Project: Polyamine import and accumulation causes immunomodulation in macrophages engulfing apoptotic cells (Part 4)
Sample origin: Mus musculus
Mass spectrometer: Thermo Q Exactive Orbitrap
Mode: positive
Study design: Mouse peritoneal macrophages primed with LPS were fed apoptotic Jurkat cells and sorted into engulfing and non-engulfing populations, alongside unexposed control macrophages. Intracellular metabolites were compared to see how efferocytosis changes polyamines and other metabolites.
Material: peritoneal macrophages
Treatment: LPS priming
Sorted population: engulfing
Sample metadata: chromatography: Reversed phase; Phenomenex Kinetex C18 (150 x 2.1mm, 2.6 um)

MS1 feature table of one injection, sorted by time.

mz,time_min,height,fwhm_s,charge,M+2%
117.027,3.80,8.6e5,2,-,-
117.960,3.80,8.0e5,2,-,-
108.525,3.80,7.4e5,3,-,-
327.917,3.80,6.9e5,3,-,-
187.006,3.80,6.8e5,1,-,-
211.010,3.80,6.4e5,1,-,-
223.014,3.80,6.1e5,2,-,-
107.026,3.80,5.7e5,3,-,-
184.009,3.80,5.4e5,1,-,-
159.986,3.80,4.4e5,2,-,-
94.546,3.80,1.4e6,2,-,-
114.559,3.80,1.3e6,2,-,-
176.952,3.80,1.2e6,1,-,-
320.885,3.80,1.1e6,3,-,-
124.956,3.80,9.7e5,3,-,-
130.035,3.80,9.7e5,2,-,-
193.999,3.80,9.2e5,3,-,-
129.524,3.80,8.9e5,4,-,-
157.988,3.80,8.9e5,3,-,-
150.996,3.80,7.8e5,5,-,-
322.882,3.80,7.8e5,2,-,-
164.066,3.80,7.3e5,2,-,-
99.011,3.80,6.9e5,3,-,-
117.024,3.80,6.8e5,3,-,-
195.020,3.80,6.7e5,5,-,-
73.532,3.80,5.2e5,3,-,-
158.096,3.80,3.9e5,2,-,-
103.032,3.81,1.5e6,2,-,-
196.993,3.81,1.4e6,4,-,-
131.021,3.81,1.2e6,4,-,-
82.023,3.81,1.1e6,2,-,-
154.485,3.81,1.0e6,2,-,-
171.005,3.81,9.6e5,2,-,-
193.504,3.81,8.7e5,5,-,-
116.015,3.81,8.2e5,3,-,-
167.505,3.81,7.4e5,2,-,-
191.014,3.81,7.1e5,2,-,-
220.462,3.81,5.2e5,2,-,-
399.762,3.81,5.1e5,2,-,-
310.946,3.81,5.0e5,2,-,-
407.823,3.81,4.2e5,2,-,-
96.515,3.81,3.7e5,5,-,-
154.005,3.81,3.7e5,2,-,-
326.919,3.81,1.5e6,3,-,-
313.928,3.81,1.4e6,3,-,-
234.459,3.81,1.0e6,2,-,-
203.021,3.81,8.8e5,2,-,-
189.489,3.81,8.8e5,2,-,-
108.523,3.81,8.8e5,2,-,-
128.951,3.81,8.6e5,3,-,-
115.016,3.81,8.1e5,2,-,-
179.014,3.81,6.6e5,2,-,-
525.007,3.81,5.9e5,4,-,-
221.993,3.81,5.3e5,8,-,-
113.036,3.81,5.0e5,4,-,-
163.491,3.81,4.8e5,3,-,-
458.872,3.81,4.5e5,2,-,-
207.501,3.81,4.0e5,4,-,-
246.861,3.81,3.7e5,2,-,-
183.985,3.82,1.4e6,3,-,-
137.987,3.82,1.3e6,3,-,-
137.000,3.82,1.2e6,3,-,-
77.999,3.82,1.1e6,4,-,-
99.013,3.82,8.5e5,4,-,-
139.963,3.82,7.2e5,2,-,-
155.987,3.82,6.8e5,4,-,-
123.545,3.82,5.6e5,3,-,-
87.510,3.82,5.6e5,4,-,-
341.922,3.82,4.7e5,4,-,-
174.494,3.82,3.5e5,3,-,-
69.495,3.82,3.1e5,3,-,-
131.024,3.82,1.3e6,3,-,-
170.961,3.82,6.9e5,3,-,-
127.544,3.82,6.5e5,3,-,-
166.486,3.82,5.2e5,3,-,-
70.013,3.82,5.1e5,3,-,-
67.996,3.82,4.5e5,2,-,-
72.938,3.82,4.4e5,4,-,-
119.523,3.82,4.4e5,4,-,-
524.369,3.82,3.4e5,6,-,-
96.961,3.83,6.7e5,3,-,-
90.006,3.83,6.5e5,3,-,-
120.015,3.83,5.0e5,3,-,-
173.959,3.83,4.1e5,4,-,-
212.985,3.83,3.3e5,7,-,-
211.987,3.83,6.7e5,3,-,-
311.969,3.83,6.1e5,2,-,-
484.964,3.83,3.7e5,3,-,-
354.931,3.83,3.6e5,5,-,-
136.530,3.83,3.0e5,4,-,-
442.969,3.83,3.0e5,3,-,-
214.986,3.84,6.2e5,4,-,-
326.936,3.84,2.6e5,19,-,-
488.997,3.84,2.3e5,2,-,-
344.013,3.84,6.6e5,3,-,-
248.055,3.84,2.4e5,3,-,-
241.883,3.85,6.7e5,9,-,-
112.023,3.85,2.9e5,3,-,-
84.960,3.85,1.9e5,5,-,-
150.127,3.85,1.9e5,4,-,-
367.990,3.85,4.3e5,3,-,-
179.990,3.85,2.0e5,2,-,-
173.030,3.86,6.1e5,10,-,-
98.985,3.86,4.3e5,9,-,-
249.912,3.86,3.5e5,4,-,-
254.915,3.86,3.0e5,9,-,-
327.932,3.86,1.8e5,3,-,-
266.937,3.86,1.1e6,6,-,-
280.914,3.86,9.7e5,9,-,-
133.033,3.86,9.1e5,3,-,-
307.963,3.86,4.4e5,5,-,-
279.969,3.86,3.6e5,3,-,-
238.942,3.86,2.2e5,4,-,-
218.983,3.86,2.1e5,4,-,-
295.941,3.86,2.1e5,7,-,-
198.010,3.86,1.8e5,6,-,-
325.936,3.87,5.0e5,7,-,-
211.135,3.87,3.8e5,4,-,-
224.992,3.87,2.9e5,4,-,-
176.952,3.87,2.2e5,3,-,-
194.975,3.87,2.1e5,9,-,-
131.528,3.87,1.8e5,3,-,-
256.915,3.87,1.4e5,2,-,-
129.066,3.87,1.3e5,2,-,-
281.912,3.88,3.0e5,6,-,-
194.096,3.88,3.2e5,4,-,-
195.122,3.89,3.5e5,12,-,-
314.942,3.89,2.4e5,2,-,-
276.026,3.89,2.0e5,3,-,-
354.839,3.89,1.7e5,4,-,-
115.076,3.89,1.1e5,3,-,-
98.516,3.90,1.4e5,2,-,-
140.010,3.90,3.4e5,7,-,-
185.114,3.90,2.3e5,20,-,-
199.029,3.91,3.4e5,15,-,-
329.029,3.91,2.2e5,6,-,-
142.122,3.91,9.6e4,2,-,-
90.092,3.91,9.9e4,2,-,-
114.517,3.92,2.0e5,11,-,-
97.040,3.92,1.6e5,5,-,-
313.945,3.92,1.6e5,7,-,-
178.122,3.92,1.5e5,5,-,-
159.083,3.92,1.3e5,3,-,-
110.039,3.92,1.2e5,2,-,-
136.062,3.92,1.6e5,3,-,-
191.977,3.92,1.4e5,3,-,-
387.813,3.92,1.4e5,3,-,-
112.519,3.94,7.8e5,2,-,-
461.813,3.94,3.2e5,8,-,-
163.491,3.94,2.0e5,15,-,-
718.731,3.94,1.6e5,3,-,-
89.071,3.94,1.3e5,2,-,-
103.956,3.95,2.8e5,11,-,-
115.123,3.95,2.7e5,16,-,-
147.983,3.95,1.7e5,6,-,-
164.979,3.95,1.7e5,3,-,-
108.525,3.95,1.1e5,2,-,-
117.028,3.95,9.6e5,11,-,-
194.117,3.95,3.7e5,13,-,-
153.998,3.95,3.7e5,9,-,-
395.794,3.95,3.6e5,8,-,-
234.459,3.95,2.8e5,5,-,-
105.954,3.95,1.6e5,6,-,-
154.983,3.96,1.0e6,4,-,-
214.986,3.96,5.1e5,7,-,-
308.857,3.96,5.0e5,4,-,-
250.972,3.96,4.2e5,13,-,-
277.859,3.96,2.8e5,6,-,-
98.509,3.96,2.3e5,23,-,-
345.846,3.96,2.1e5,11,-,-
112.021,3.96,2.1e5,6,-,-
184.485,3.96,1.9e5,3,-,-
320.883,3.96,9.8e5,8,-,-
316.890,3.96,4.0e5,7,-,-
139.998,3.96,3.7e5,8,-,-
319.888,3.96,3.2e5,5,-,-
310.854,3.96,2.8e5,8,-,-
331.913,3.96,2.7e5,12,-,-
189.979,3.96,2.6e5,15,-,-
100.112,3.96,2.4e5,11,-,-
322.882,3.96,2.3e5,7,-,-
201.999,3.96,2.3e5,18,-,-
241.001,3.96,2.1e5,11,-,-
142.122,3.96,1.8e5,9,-,-
175.500,3.96,1.5e5,2,-,-
92.504,3.96,1.4e5,3,-,-
193.973,3.96,1.4e5,5,-,-
124.039,3.97,1.5e5,2,-,-
141.952,3.97,1.5e5,3,-,-
230.004,3.97,1.4e5,2,-,-
182.978,3.98,6.7e5,3,-,-
171.959,3.98,2.2e5,14,-,-
209.012,3.98,1.3e5,2,-,-
97.969,3.98,1.1e6,3,-,-
112.520,3.98,7.6e5,4,-,-
291.998,3.98,3.9e5,10,-,-
193.989,3.98,2.9e5,14,-,-
314.928,3.98,2.0e5,9,-,-
133.927,3.98,1.7e5,6,-,-
135.530,3.99,1.4e6,10,-,-
